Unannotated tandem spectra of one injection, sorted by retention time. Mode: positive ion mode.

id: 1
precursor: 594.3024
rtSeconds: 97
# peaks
594.3087 / 100
184.0728 / 17
534.2853 / 12
478.2639 / 7
475.2161 / 6
419.1825 / 6
104.1080 / 3
162.9493 / 2
453.3248 / 2
296.0582 / 2
431.1761 / 2
236.9824 / 1
431.1986 / 1
218.9709 / 1
136.9322 / 1
86.1000 / 1

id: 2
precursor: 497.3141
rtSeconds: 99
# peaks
184.0732 / 100
479.3332 / 56
185.0762 / 31
104.1076 / 21
124.9996 / 8
314.2781 / 6
105.1107 / 6
495.7642 / 5
86.0973 / 5

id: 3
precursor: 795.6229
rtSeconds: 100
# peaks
496.3395 / 100
795.6221 / 64
478.3280 / 6
184.0729 / 5

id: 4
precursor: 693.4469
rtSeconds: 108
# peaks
693.4386 / 100
658.4098 / 33
184.0737 / 19
675.4253 / 9
676.4149 / 6
633.3773 / 4
615.3784 / 3
552.4163 / 3
606.3873 / 2
633.3994 / 2
633.4286 / 2
635.4037 / 2
649.4318 / 2
534.3911 / 2
606.3717 / 1
478.3219 / 1
634.3226 / 1
594.3724 / 1
490.3987 / 1
657.4029 / 1
650.3542 / 1
573.2625 / 1

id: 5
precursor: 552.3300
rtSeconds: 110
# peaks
411.3112 / 100
552.3287 / 97
492.1601 / 34
184.0743 / 11
492.2300 / 9
534.3176 / 8
88.1142 / 7
319.1980 / 7
534.2986 / 6
411.3402 / 5
509.2636 / 5
492.2658 / 4

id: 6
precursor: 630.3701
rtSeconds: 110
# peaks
630.3768 / 100
571.2959 / 20
447.3072 / 19
545.3354 / 6
486.2821 / 5
570.2419 / 2
184.0690 / 2
146.9826 / 2
628.4141 / 1
570.2772 / 1
349.2162 / 1
621.4772 / 1
612.3593 / 1
376.3105 / 1
612.3783 / 1
570.1677 / 1
570.3093 / 1
489.3403 / 1
461.3194 / 1
447.3784 / 1
446.2745 / 1
350.2116 / 1
349.1993 / 1
313.2742 / 1

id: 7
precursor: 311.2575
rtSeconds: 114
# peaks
161.0955 / 100
135.0433 / 97
311.2564 / 79
294.2035 / 12
276.2048 / 11
146.0725 / 11
177.0535 / 9
175.1140 / 7
221.1147 / 7
203.1133 / 6
107.0528 / 5
133.1066 / 5
91.0584 / 4
255.1000 / 3
232.8547 / 3

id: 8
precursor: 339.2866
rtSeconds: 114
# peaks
158.9971 / 100
256.9662 / 93
321.3122 / 65
219.0162 / 52
322.2832 / 52
279.0645 / 40
102.1176 / 39
84.0846 / 35
98.9802 / 35
143.1565 / 35
321.2697 / 35
339.2866 / 34
238.1570 / 30
157.1221 / 24
279.1199 / 24
101.1110 / 19
109.1050 / 15
238.1396 / 15
141.1111 / 11
100.1157 / 10
98.9732 / 10
297.2046 / 8
256.1708 / 8
59.0623 / 7
219.0260 / 7
219.0563 / 7
213.1514 / 7
137.0936 / 6

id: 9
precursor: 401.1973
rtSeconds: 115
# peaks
401.1989 / 100
88.1151 / 10
341.0937 / 9
341.1823 / 7
272.1570 / 6
384.2849 / 6
194.0092 / 4
366.2069 / 4
340.9555 / 4
214.9552 / 3
59.0612 / 1
166.0862 / 1

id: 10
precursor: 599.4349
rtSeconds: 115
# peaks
319.1935 / 100
599.4332 / 33
512.3616 / 26
459.2139 / 21
539.2399 / 20
581.3588 / 17
440.3153 / 16
488.2455 / 14
435.1756 / 10
184.0748 / 9
439.3060 / 8
240.2635 / 8
255.2364 / 6
489.2471 / 6
241.2754 / 4
185.0684 / 3

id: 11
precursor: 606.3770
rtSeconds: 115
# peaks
606.3724 / 100
184.0720 / 19
465.3181 / 18
548.3622 / 7
547.3153 / 5
465.3534 / 1
104.1076 / 1
458.1454 / 1
546.3175 / 1
529.2780 / 1
423.3371 / 1
604.4620 / 1
447.2864 / 1
168.0565 / 1

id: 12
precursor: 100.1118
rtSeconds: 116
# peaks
55.0577 / 100
100.1141 / 83
83.0877 / 74

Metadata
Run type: pooled QC
Study: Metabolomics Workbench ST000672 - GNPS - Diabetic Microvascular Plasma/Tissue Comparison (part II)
